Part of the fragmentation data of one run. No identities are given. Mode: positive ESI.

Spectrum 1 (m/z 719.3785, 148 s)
371.173 (I=100),
370.165 (I=45),
369.158 (I=38),
373.188 (I=34),
372.177 (I=23),
257.098 (I=18),
325.129 (I=17),
353.162 (I=17),
354.169 (I=15),
173.033 (I=11),
339.144 (I=10),
375.205 (I=8),
189.066 (I=8),
271.115 (I=7),
355.174 (I=6),
647.321 (I=5),
326.132 (I=5),
374.193 (I=5),
717.363 (I=5),
389.183 (I=4),
357.192 (I=3),
309.171 (I=3),
300.120 (I=3),
258.102 (I=3),
387.168 (I=3),
340.150 (I=3),
187.051 (I=3),
270.107 (I=3),
311.150 (I=2),
648.322 (I=2),
188.057 (I=2),
204.091 (I=2)

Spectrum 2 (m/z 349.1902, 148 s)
135.052 (I=100),
157.075 (I=95),
145.073 (I=84),
119.055 (I=83),
131.056 (I=76),
105.037 (I=71),
143.058 (I=70),
169.077 (I=62),
133.072 (I=61),
171.092 (I=60),
149.069 (I=60),
173.072 (I=57),
177.067 (I=56),
159.091 (I=55),
209.111 (I=55),
183.093 (I=54),
107.053 (I=51),
121.034 (I=51),
195.095 (I=49),
121.071 (I=47),
161.070 (I=47),
155.059 (I=47),
197.110 (I=46),
147.053 (I=45),
156.067 (I=42),
91.019 (I=40),
185.110 (I=40),
93.036 (I=40),
211.128 (I=39),
175.088 (I=39),
123.050 (I=37),
142.050 (I=37),
163.049 (I=37),
181.076 (I=36),
161.107 (I=36),
117.039 (I=36)

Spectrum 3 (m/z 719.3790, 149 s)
371.173 (I=100),
325.129 (I=56),
372.177 (I=23),
373.188 (I=14),
369.158 (I=12),
326.132 (I=11),
339.145 (I=7),
389.184 (I=6),
353.162 (I=5),
370.163 (I=5),
354.167 (I=4),
375.204 (I=4),
187.050 (I=3),
374.193 (I=3),
257.097 (I=3),
355.176 (I=2)

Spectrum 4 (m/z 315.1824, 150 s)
157.075 (I=100),
119.055 (I=85),
145.074 (I=75),
161.070 (I=73),
159.091 (I=73),
195.095 (I=68),
183.094 (I=68),
133.072 (I=67),
171.092 (I=64),
143.059 (I=63),
169.076 (I=62),
105.037 (I=61),
209.111 (I=61),
131.057 (I=57),
107.053 (I=52),
197.110 (I=50),
211.127 (I=47),
199.091 (I=45),
121.071 (I=43),
239.125 (I=40),
213.106 (I=40),
177.068 (I=39),
175.088 (I=38),
173.072 (I=38),
155.060 (I=37),
93.035 (I=36),
196.103 (I=35),
159.056 (I=35),
147.053 (I=34),
185.109 (I=34),
223.127 (I=34),
189.067 (I=33),
149.071 (I=32),
147.090 (I=32),
221.113 (I=31),
121.035 (I=31)

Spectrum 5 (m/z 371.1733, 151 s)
325.129 (I=100),
326.132 (I=16),
339.145 (I=12),
371.173 (I=10),
173.034 (I=2),
327.142 (I=2)

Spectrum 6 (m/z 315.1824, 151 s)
145.074 (I=100),
177.068 (I=93),
157.075 (I=92),
143.057 (I=83),
119.055 (I=81),
183.093 (I=75),
133.072 (I=75),
171.093 (I=73),
209.113 (I=66),
149.069 (I=65),
169.077 (I=65),
159.091 (I=64),
105.037 (I=64),
197.110 (I=60),
131.057 (I=59),
107.053 (I=58),
135.051 (I=56),
195.095 (I=54),
121.071 (I=53),
161.071 (I=53),
211.127 (I=49),
93.035 (I=47),
181.077 (I=46),
297.171 (I=45),
173.072 (I=43),
175.088 (I=43),
213.107 (I=41),
91.019 (I=41),
147.090 (I=41),
173.108 (I=40),
251.160 (I=40),
279.159 (I=40),
269.174 (I=34),
199.091 (I=33),
182.084 (I=33),
123.050 (I=33)

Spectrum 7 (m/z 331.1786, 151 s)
159.091 (I=100),
157.075 (I=99),
119.055 (I=96),
145.074 (I=92),
161.071 (I=90),
177.068 (I=86),
123.051 (I=83),
105.037 (I=82),
135.053 (I=78),
133.072 (I=77),
131.056 (I=75),
173.071 (I=70),
107.053 (I=69),
169.077 (I=68),
175.088 (I=68),
143.058 (I=64),
171.091 (I=64),
187.089 (I=62),
147.054 (I=59),
183.094 (I=58),
209.112 (I=54),
149.069 (I=54),
159.055 (I=49),
197.110 (I=48),
155.060 (I=47),
213.105 (I=46),
109.032 (I=45),
163.086 (I=43),
121.072 (I=42),
211.129 (I=41),
147.090 (I=41),
211.092 (I=39),
185.109 (I=38),
93.035 (I=38),
91.019 (I=37),
201.105 (I=37)

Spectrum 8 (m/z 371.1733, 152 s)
325.129 (I=100),
326.133 (I=16),
371.174 (I=15),
339.145 (I=14),
257.096 (I=4),
369.160 (I=4),
173.033 (I=3),
340.151 (I=3),
353.163 (I=2)

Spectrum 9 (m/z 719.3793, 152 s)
371.173 (I=100),
325.129 (I=62),
372.177 (I=24),
369.157 (I=23),
373.188 (I=15),
370.164 (I=14),
326.133 (I=11),
339.146 (I=9),
389.185 (I=8),
387.168 (I=6),
353.163 (I=6),
375.203 (I=5),
354.168 (I=5),
187.051 (I=5),
257.099 (I=4),
385.154 (I=4),
355.176 (I=3),
360.204 (I=3),
385.185 (I=3),
173.033 (I=3),
387.205 (I=3)

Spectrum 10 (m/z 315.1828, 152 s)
119.054 (I=100),
157.076 (I=94),
177.068 (I=89),
161.070 (I=88),
107.054 (I=83),
145.074 (I=82),
133.072 (I=77),
143.058 (I=76),
183.093 (I=74),
131.056 (I=73),
105.037 (I=71),
171.093 (I=61),
169.077 (I=58),
159.091 (I=58),
149.070 (I=57),
123.050 (I=56),
197.111 (I=55),
121.071 (I=53),
209.111 (I=53),
211.128 (I=47),
195.096 (I=47),
181.079 (I=46),
135.051 (I=46),
175.087 (I=46),
173.108 (I=45),
173.072 (I=44),
93.035 (I=42),
297.173 (I=40),
185.110 (I=40),
156.067 (I=40),
91.019 (I=37),
147.088 (I=37),
201.106 (I=36),
251.163 (I=36),
199.089 (I=35),
213.107 (I=35)

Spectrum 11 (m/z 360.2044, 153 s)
360.205 (I=100),
342.190 (I=8),
157.074 (I=3),
159.093 (I=3),
119.055 (I=3),
105.037 (I=3),
93.036 (I=3),
161.071 (I=2),
145.074 (I=2),
343.194 (I=2),
107.054 (I=2),
298.200 (I=2),
131.057 (I=2),
133.072 (I=2),
95.052 (I=2),
358.196 (I=2),
143.059 (I=2),
159.056 (I=2),
117.040 (I=1),
121.072 (I=1),
183.095 (I=1),
197.111 (I=1),
147.087 (I=1),
175.089 (I=1),
129.041 (I=1),
100.041 (I=1),
173.111 (I=1),
187.089 (I=1),
357.158 (I=1),
149.055 (I=1),
203.080 (I=1),
169.077 (I=1),
202.115 (I=1),
142.048 (I=1),
137.069 (I=1),
200.101 (I=1)

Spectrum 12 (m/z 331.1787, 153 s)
119.055 (I=100),
157.075 (I=99),
159.092 (I=96),
145.074 (I=96),
131.056 (I=94),
161.071 (I=87),
105.037 (I=86),
133.073 (I=79),
123.050 (I=78),
171.093 (I=74),
135.052 (I=73),
107.053 (I=69),
169.077 (I=64),
175.088 (I=63),
195.095 (I=57),
173.072 (I=56),
177.067 (I=55),
183.093 (I=53),
143.058 (I=52),
209.111 (I=51),
149.070 (I=50),
121.071 (I=50),
121.035 (I=50),
147.053 (I=48),
197.112 (I=47),
181.078 (I=45),
93.036 (I=44),
185.073 (I=44),
91.019 (I=43),
155.059 (I=41),
109.032 (I=41),
185.110 (I=40),
297.172 (I=39),
173.109 (I=38),
187.089 (I=38),
213.107 (I=37)

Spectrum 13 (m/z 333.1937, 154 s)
119.055 (I=100),
105.038 (I=95),
157.075 (I=89),
107.053 (I=89),
145.074 (I=80),
133.072 (I=75),
131.056 (I=71),
159.092 (I=68),
123.050 (I=64),
171.092 (I=63),
173.072 (I=62),
161.070 (I=57),
135.052 (I=57),
143.058 (I=56),
197.110 (I=54),
93.035 (I=53),
195.094 (I=51),
149.070 (I=51),
121.034 (I=50),
209.111 (I=50),
81.033 (I=49),
91.019 (I=48),
183.094 (I=48),
169.077 (I=48),
175.087 (I=47),
121.070 (I=45),
155.060 (I=44),
177.068 (I=42),
147.054 (I=41),
163.086 (I=40),
109.031 (I=38),
117.039 (I=38),
185.110 (I=37),
137.068 (I=37),
156.067 (I=34),
147.090 (I=34)

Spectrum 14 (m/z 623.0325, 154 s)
623.032 (I=100),
540.004 (I=79),
477.985 (I=30),
558.014 (I=28),
475.988 (I=17),
393.962 (I=16),
455.982 (I=13),
415.965 (I=11),
413.969 (I=10),
541.007 (I=9),
331.943 (I=7),
351.947 (I=6),
289.929 (I=4),
457.979 (I=4),
353.944 (I=4)

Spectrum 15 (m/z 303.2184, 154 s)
133.072 (I=100),
145.075 (I=95),
119.055 (I=92),
107.054 (I=87),
159.090 (I=83),
163.087 (I=82),
171.093 (I=81),
175.087 (I=78),
157.075 (I=76),
105.037 (I=74),
121.070 (I=71),
143.057 (I=66),
131.056 (I=63),
227.160 (I=60),
147.089 (I=60),
185.110 (I=54),
173.108 (I=51),
123.087 (I=50),
285.205 (I=49),
135.088 (I=46),
149.106 (I=46),
303.219 (I=46),
109.033 (I=44),
149.069 (I=44),
95.051 (I=44),
109.068 (I=44),
93.036 (I=40),
95.015 (I=39),
91.019 (I=39),
187.126 (I=38),
123.050 (I=32),
199.127 (I=31),
267.193 (I=31),
81.033 (I=30),
147.053 (I=30),
201.143 (I=29)

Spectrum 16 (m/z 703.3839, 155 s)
355.177 (I=100),
357.193 (I=66),
371.174 (I=46),
369.157 (I=40),
355.212 (I=39),
373.189 (I=20),
325.129 (I=19),
356.182 (I=18),
359.210 (I=16),
358.198 (I=15),
353.165 (I=12),
372.178 (I=11),
370.163 (I=10),
385.153 (I=10),
356.217 (I=9),
375.206 (I=8),
360.209 (I=8),
387.171 (I=8),
354.168 (I=6),
341.196 (I=6),
374.194 (I=5),
389.183 (I=5),
339.181 (I=5),
326.131 (I=5),
359.174 (I=4),
339.146 (I=4),
387.204 (I=4),
375.245 (I=3),
361.226 (I=3),
325.200 (I=3),
368.154 (I=3),
367.134 (I=2),
340.188 (I=2),
343.179 (I=2),
701.363 (I=2),
135.051 (I=2)

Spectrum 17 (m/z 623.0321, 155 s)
623.031 (I=100),
540.003 (I=75),
477.984 (I=31),
558.015 (I=25),
393.961 (I=16),
475.987 (I=16),
455.981 (I=13),
413.969 (I=11),
415.965 (I=10),
331.942 (I=10),
541.008 (I=8),
351.949 (I=6),
457.977 (I=4),
478.982 (I=4),
289.929 (I=4),
559.017 (I=4)

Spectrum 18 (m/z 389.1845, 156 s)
389.186 (I=100),
387.206 (I=27),
359.181 (I=22),
371.175 (I=21),
387.173 (I=21),
343.178 (I=19),
119.055 (I=18),
331.137 (I=18),
157.074 (I=17),
105.038 (I=17),
327.146 (I=16),
341.124 (I=16),
93.037 (I=16),
341.166 (I=14),
303.140 (I=14),
143.058 (I=13),
357.156 (I=12),
163.051 (I=12),
147.089 (I=11),
149.068 (I=11),
145.075 (I=11),
133.071 (I=11),
329.154 (I=11),
345.188 (I=11),
107.053 (I=11),
183.094 (I=10),
161.071 (I=10),
287.108 (I=9),
121.071 (I=9),
131.057 (I=9),
315.145 (I=9),
301.132 (I=9),
217.102 (I=9),
331.181 (I=9),
325.132 (I=8),
183.010 (I=8)

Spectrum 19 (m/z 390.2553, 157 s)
343.174 (I=100),
303.141 (I=98),
371.174 (I=71),
163.051 (I=63),
373.192 (I=63),
171.093 (I=57),
143.059 (I=56),
131.055 (I=55),
175.088 (I=52),
145.072 (I=51),
155.060 (I=49),
388.169 (I=48),
173.108 (I=47),
149.070 (I=44),
357.197 (I=43),
161.075 (I=41),
209.109 (I=41),
355.179 (I=41),
189.032 (I=39),
372.181 (I=39),
359.174 (I=37),
157.075 (I=37),
183.094 (I=37),
133.072 (I=36),
147.091 (I=33),
110.028 (I=32),
203.086 (I=32),
215.087 (I=32),
107.052 (I=32),
388.213 (I=32),
342.174 (I=31),
169.074 (I=31),
147.054 (I=31),
156.069 (I=30),
149.032 (I=29),
200.099 (I=29)

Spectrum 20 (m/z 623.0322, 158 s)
623.031 (I=100),
540.004 (I=82),
477.985 (I=36),
558.015 (I=28),
393.962 (I=20),
475.990 (I=18),
455.981 (I=16),
415.965 (I=12),
413.970 (I=12),
331.941 (I=9),
541.007 (I=9),
351.951 (I=7),
289.929 (I=7),
457.978 (I=5),
290.914 (I=4),
329.947 (I=4)

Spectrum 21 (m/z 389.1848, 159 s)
389.184 (I=100),
159.091 (I=56),
107.053 (I=54),
387.207 (I=51),
105.037 (I=46),
387.168 (I=44),
355.140 (I=41),
161.071 (I=40),
177.066 (I=37),
223.130 (I=37),
185.110 (I=35),
119.055 (I=33),
147.089 (I=31),
359.181 (I=30),
357.158 (I=30),
343.179 (I=30),
189.068 (I=29),
145.074 (I=29),
169.077 (I=29),
133.073 (I=29),
157.075 (I=29),
209.111 (I=28),
121.071 (I=27),
369.153 (I=27),
229.104 (I=26),
371.176 (I=26),
149.069 (I=26),
93.035 (I=26),
173.109 (I=25),
163.050 (I=25),
121.035 (I=25),
191.086 (I=24),
225.142 (I=23),
131.057 (I=22),
183.095 (I=22),
331.178 (I=22)

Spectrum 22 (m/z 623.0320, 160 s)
623.033 (I=100),
540.004 (I=86),
477.985 (I=32),
558.015 (I=31),
475.989 (I=22),
393.963 (I=19),
455.982 (I=17),
413.970 (I=14),
415.966 (I=11),
331.943 (I=11),
541.006 (I=10),
351.949 (I=7),
289.928 (I=6),
457.980 (I=5),
353.945 (I=5),
395.960 (I=4),
290.913 (I=4),
329.946 (I=4)

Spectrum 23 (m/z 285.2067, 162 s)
145.074 (I=100),
157.075 (I=88),
143.058 (I=85),
171.093 (I=84),
93.035 (I=83),
159.092 (I=77),
105.037 (I=74),
147.091 (I=68),
119.055 (I=65),
227.160 (I=63),
133.072 (I=60),
185.110 (I=59),
131.057 (I=57),
121.070 (I=52),
169.076 (I=49),
211.127 (I=48),
285.208 (I=45),
173.108 (I=44),
183.094 (I=43),
107.052 (I=41),
155.058 (I=40),
158.081 (I=37),
267.194 (I=35),
199.124 (I=35),
161.108 (I=32),
95.050 (I=28),
149.104 (I=28),
161.070 (I=27),
225.142 (I=27),
149.070 (I=27),
123.087 (I=27),
163.087 (I=26),
198.117 (I=26),
175.086 (I=26),
156.067 (I=24),
109.068 (I=24)

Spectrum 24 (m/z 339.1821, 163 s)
339.182 (I=100),
133.073 (I=23),
145.074 (I=21),
93.034 (I=14),
157.074 (I=12),
173.108 (I=11),
121.070 (I=11),
135.052 (I=11),
147.091 (I=10),
159.089 (I=10),
119.059 (I=9),
107.053 (I=9),
149.104 (I=8),
199.125 (I=8),
171.084 (I=8),
123.050 (I=8),
175.087 (I=8),
229.177 (I=8),
85.028 (I=7),
95.013 (I=7),
121.034 (I=7),
201.147 (I=7),
183.095 (I=6),
97.031 (I=6),
91.020 (I=6),
131.055 (I=6),
120.059 (I=6),
243.158 (I=6),
153.064 (I=6),
137.070 (I=6),
111.047 (I=6),
95.051 (I=6),
122.983 (I=5),
105.039 (I=5),
250.012 (I=5),
169.079 (I=5)

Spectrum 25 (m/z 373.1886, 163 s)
373.189 (I=100),
327.145 (I=66),
341.162 (I=47),
371.174 (I=23),
283.152 (I=13),
313.129 (I=9),
325.128 (I=9),
328.148 (I=8),
342.164 (I=6),
326.133 (I=4),
339.147 (I=4),
285.165 (I=4),
353.159 (I=3),
105.036 (I=3),
284.155 (I=3),
355.178 (I=2),
145.074 (I=2),
313.166 (I=2),
345.193 (I=2),
81.033 (I=2),
257.100 (I=2),
107.054 (I=2),
269.172 (I=2),
93.036 (I=2),
299.151 (I=2),
315.150 (I=2),
297.169 (I=2),
301.169 (I=2),
311.181 (I=1),
171.094 (I=1),
343.173 (I=1),
257.137 (I=1),
133.035 (I=1),
229.105 (I=1),
129.040 (I=1),
217.098 (I=1)

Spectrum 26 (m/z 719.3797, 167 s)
371.173 (I=100),
325.129 (I=41),
373.189 (I=32),
372.177 (I=20),
369.157 (I=18),
201.067 (I=16),
339.146 (I=13),
375.206 (I=11),
389.185 (I=11),
326.134 (I=8),
374.193 (I=6),
353.163 (I=6),
355.175 (I=5),
354.168 (I=5),
370.159 (I=4),
202.071 (I=3),
187.052 (I=3),
219.080 (I=3),
357.195 (I=3),
271.115 (I=3),
327.143 (I=3),
390.190 (I=3),
270.109 (I=3),
341.158 (I=2),
387.166 (I=2)

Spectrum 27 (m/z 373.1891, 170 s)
373.189 (I=100),
371.173 (I=20),
313.128 (I=20),
327.146 (I=9),
339.145 (I=8),
314.131 (I=5),
325.128 (I=4),
201.068 (I=3),
341.160 (I=3),
109.033 (I=3),
355.176 (I=3),
119.055 (I=3),
105.037 (I=3),
357.193 (I=3),
354.231 (I=2),
133.071 (I=2),
325.166 (I=2),
315.141 (I=2),
185.109 (I=2),
171.095 (I=2),
147.087 (I=2),
345.187 (I=2),
201.104 (I=2),
355.947 (I=2),
257.098 (I=2),
121.070 (I=2),
283.150 (I=2),
328.151 (I=2),
123.013 (I=2),
323.123 (I=2),
326.126 (I=2),
203.082 (I=2),
301.164 (I=2),
121.036 (I=2),
155.058 (I=2),
183.097 (I=2)

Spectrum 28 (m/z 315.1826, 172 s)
119.055 (I=100),
145.074 (I=100),
105.037 (I=88),
159.091 (I=87),
157.074 (I=85),
161.071 (I=83),
149.069 (I=71),
171.093 (I=70),
143.058 (I=69),
135.051 (I=66),
107.054 (I=61),
133.072 (I=61),
131.056 (I=60),
183.094 (I=56),
169.076 (I=54),
175.088 (I=54),
199.091 (I=52),
211.125 (I=52),
197.111 (I=50),
195.095 (I=49),
187.089 (I=48),
147.091 (I=48),
93.035 (I=47),
159.055 (I=45),
173.109 (I=43),
147.053 (I=42),
185.110 (I=42),
155.059 (I=41),
121.071 (I=40),
142.052 (I=38),
91.019 (I=37),
239.124 (I=35),
181.078 (I=33),
177.067 (I=31),
109.032 (I=31),
109.069 (I=31)

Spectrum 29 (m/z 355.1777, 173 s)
355.177 (I=100),
353.164 (I=11),
105.038 (I=8),
169.077 (I=6),
133.073 (I=6),
81.033 (I=6),
121.070 (I=6),
171.090 (I=6),
145.075 (I=5),
107.053 (I=5),
181.076 (I=5),
95.051 (I=5),
119.054 (I=5),
157.077 (I=5),
183.091 (I=5),
123.052 (I=4),
109.032 (I=4),
339.182 (I=4),
311.189 (I=4),
168.994 (I=4),
135.090 (I=3),
91.020 (I=3),
149.067 (I=3),
161.070 (I=3),
173.067 (I=3),
199.126 (I=3),
151.083 (I=3),
187.127 (I=3),
193.079 (I=3),
159.091 (I=3),
163.086 (I=3),
191.082 (I=3),
234.138 (I=3),
337.163 (I=3),
147.092 (I=3),
117.039 (I=3)

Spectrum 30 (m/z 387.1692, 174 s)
385.190 (I=100),
355.140 (I=23),
327.144 (I=22),
359.176 (I=13),
119.056 (I=12),
341.163 (I=11),
301.129 (I=10),
301.158 (I=10),
357.153 (I=7),
143.059 (I=7),
343.180 (I=6),
140.994 (I=6),
109.031 (I=6),
367.183 (I=5),
163.049 (I=5),
371.176 (I=5),
133.072 (I=5),
175.016 (I=5),
159.090 (I=5),
215.047 (I=5),
287.106 (I=5),
385.281 (I=5),
197.108 (I=4),
145.074 (I=4),
123.052 (I=4),
369.143 (I=4),
280.084 (I=4),
107.055 (I=4),
137.067 (I=4),
157.075 (I=4),
221.128 (I=4),
183.011 (I=4),
187.012 (I=4),
147.089 (I=4),
370.168 (I=4),
173.107 (I=4)

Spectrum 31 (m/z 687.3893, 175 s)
355.178 (I=100),
359.173 (I=37),
353.162 (I=28),
357.192 (I=22),
356.181 (I=21),
359.207 (I=10),
373.189 (I=8),
354.166 (I=6),
358.197 (I=5),
360.175 (I=4),
341.198 (I=4),
339.181 (I=3),
371.176 (I=3),
343.215 (I=2)

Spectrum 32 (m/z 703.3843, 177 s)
353.162 (I=100),
355.178 (I=52),
371.173 (I=40),
357.193 (I=30),
354.167 (I=29),
359.208 (I=17),
359.173 (I=13),
373.189 (I=12),
356.181 (I=12),
372.178 (I=7),
369.159 (I=5),
375.204 (I=5),
358.194 (I=5),
341.198 (I=5),
325.130 (I=4),
297.133 (I=3),
374.192 (I=3),
243.118 (I=3),
339.147 (I=3),
383.175 (I=3)

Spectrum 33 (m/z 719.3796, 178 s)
371.173 (I=100),
353.162 (I=39),
354.169 (I=39),
372.177 (I=23),
373.188 (I=19),
355.173 (I=11),
325.129 (I=11),
243.118 (I=9),
369.158 (I=9),
297.132 (I=8),
375.205 (I=7),
339.145 (I=5),
187.050 (I=4),
403.202 (I=4),
374.191 (I=4),
175.049 (I=3),
257.098 (I=3),
201.068 (I=3),
189.066 (I=3),
370.162 (I=2),
356.179 (I=2),
271.115 (I=2),
217.100 (I=2),
326.134 (I=2),
387.205 (I=2),
357.191 (I=2),
389.185 (I=2)

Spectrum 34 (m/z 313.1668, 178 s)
157.076 (I=100),
313.167 (I=90),
143.058 (I=90),
105.037 (I=87),
119.056 (I=82),
135.052 (I=80),
159.091 (I=77),
131.057 (I=75),
161.070 (I=73),
169.076 (I=72),
145.073 (I=64),
197.111 (I=63),
185.110 (I=62),
133.071 (I=59),
147.052 (I=55),
107.054 (I=51),
213.109 (I=51),
171.093 (I=50),
181.078 (I=49),
195.094 (I=49),
173.072 (I=48),
225.108 (I=48),
177.067 (I=45),
183.093 (I=44),
187.090 (I=43),
121.035 (I=42),
295.155 (I=40),
93.035 (I=40),
211.126 (I=39),
155.060 (I=38),
149.068 (I=37),
199.090 (I=37),
207.097 (I=37),
211.091 (I=36),
209.112 (I=36),
121.070 (I=34)

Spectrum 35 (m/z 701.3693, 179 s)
353.162 (I=100),
355.178 (I=54),
357.194 (I=29),
354.165 (I=28),
371.172 (I=20),
355.211 (I=11),
356.181 (I=9),
373.188 (I=9),
372.177 (I=5),
358.196 (I=4),
325.130 (I=4),
369.159 (I=3),
356.216 (I=3),
137.067 (I=3),
119.054 (I=2),
145.075 (I=2),
157.075 (I=2),
297.132 (I=2),
243.119 (I=2)

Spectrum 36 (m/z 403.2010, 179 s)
403.201 (I=100),
285.168 (I=46),
373.191 (I=17),
401.220 (I=9),
401.184 (I=9),
145.072 (I=8),
140.989 (I=7),
357.161 (I=7),
341.199 (I=6),
343.175 (I=6),
105.037 (I=6),
371.177 (I=6),
286.175 (I=5),
143.060 (I=5),
375.173 (I=4),
121.071 (I=4),
339.151 (I=4),
119.055 (I=4),
359.170 (I=4),
149.071 (I=4),
169.078 (I=3),
157.075 (I=3),
343.143 (I=3),
159.051 (I=3),
185.111 (I=3),
345.162 (I=3),
341.163 (I=3),
133.071 (I=3),
325.134 (I=3),
175.083 (I=3),
219.044 (I=3),
385.186 (I=3),
151.049 (I=2),
400.203 (I=2),
369.158 (I=2),
372.201 (I=2)

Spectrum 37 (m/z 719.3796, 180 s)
371.174 (I=100),
353.162 (I=43),
354.169 (I=41),
373.189 (I=39),
372.177 (I=23),
325.129 (I=13),
355.174 (I=11),
243.118 (I=9),
375.205 (I=8),
297.134 (I=8),
369.159 (I=8),
374.192 (I=8),
339.147 (I=7),
187.051 (I=5),
175.049 (I=4),
201.067 (I=3),
257.099 (I=3),
160.060 (I=3),
217.100 (I=3),
189.066 (I=3),
370.164 (I=3),
357.192 (I=3),
387.203 (I=3),
375.241 (I=2),
389.187 (I=2),
311.150 (I=2),
356.183 (I=2),
326.134 (I=2),
271.116 (I=2),
341.159 (I=2),
298.138 (I=2)

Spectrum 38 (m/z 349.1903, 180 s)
105.037 (I=100),
119.055 (I=90),
145.074 (I=88),
131.057 (I=87),
143.058 (I=64),
133.072 (I=64),
157.075 (I=63),
137.031 (I=63),
159.091 (I=56),
107.053 (I=56),
161.071 (I=55),
171.093 (I=55),
169.077 (I=55),
91.019 (I=50),
175.087 (I=50),
93.035 (I=49),
135.052 (I=46),
155.060 (I=44),
183.094 (I=42),
149.069 (I=42),
173.072 (I=41),
142.051 (I=40),
147.053 (I=40),
199.091 (I=40),
159.055 (I=40),
177.068 (I=39),
109.032 (I=38),
117.040 (I=37),
121.035 (I=36),
185.073 (I=35),
156.067 (I=34),
129.041 (I=34),
121.071 (I=34),
197.111 (I=34),
123.050 (I=33),
141.042 (I=31)

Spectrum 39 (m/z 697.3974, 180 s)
353.163 (I=100),
371.175 (I=19),
349.190 (I=19),
357.193 (I=17),
345.189 (I=15),
359.207 (I=14),
355.179 (I=13),
361.225 (I=13),
354.165 (I=12),
346.196 (I=12),
369.159 (I=11),
359.173 (I=11),
343.213 (I=10),
347.177 (I=9),
119.055 (I=9),
135.053 (I=9),
159.095 (I=8),
375.202 (I=8),
213.105 (I=8),
360.213 (I=8),
145.073 (I=7),
346.234 (I=6),
347.207 (I=6),
358.197 (I=6),
317.159 (I=6),
183.093 (I=6),
389.189 (I=6),
243.120 (I=6),
329.157 (I=6),
361.191 (I=6),
163.051 (I=6),
347.137 (I=5),
153.064 (I=5),
351.145 (I=5),
313.159 (I=5),
267.157 (I=5)

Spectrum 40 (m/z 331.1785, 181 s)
119.055 (I=100),
161.070 (I=94),
143.059 (I=94),
145.074 (I=92),
105.037 (I=85),
131.057 (I=83),
159.092 (I=81),
149.070 (I=78),
107.053 (I=74),
157.075 (I=73),
133.072 (I=64),
121.070 (I=63),
171.093 (I=61),
147.052 (I=61),
91.019 (I=60),
177.066 (I=59),
147.090 (I=59),
183.093 (I=58),
135.051 (I=56),
121.034 (I=53),
173.072 (I=52),
185.111 (I=50),
142.050 (I=49),
79.017 (I=49),
93.035 (I=49),
95.051 (I=48),
159.056 (I=41),
187.089 (I=41),
175.086 (I=41),
123.051 (I=39),
81.034 (I=39),
137.067 (I=37),
225.145 (I=37),
155.059 (I=37),
156.068 (I=36),
169.077 (I=36)

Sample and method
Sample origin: Sarcophyton glaucum
Acquired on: maXis
Method: C18 reverse phase, ESI positive, maXis
Latitude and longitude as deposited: 7.08 N, 134.26 E
Material: soft coral crude extract
Extract: dichloromethane-methanol (1:1)
Strain: S. glaucum clade D
Setting: Turtle Cove
Data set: Sarcophyton coral samples from Palau
Accession: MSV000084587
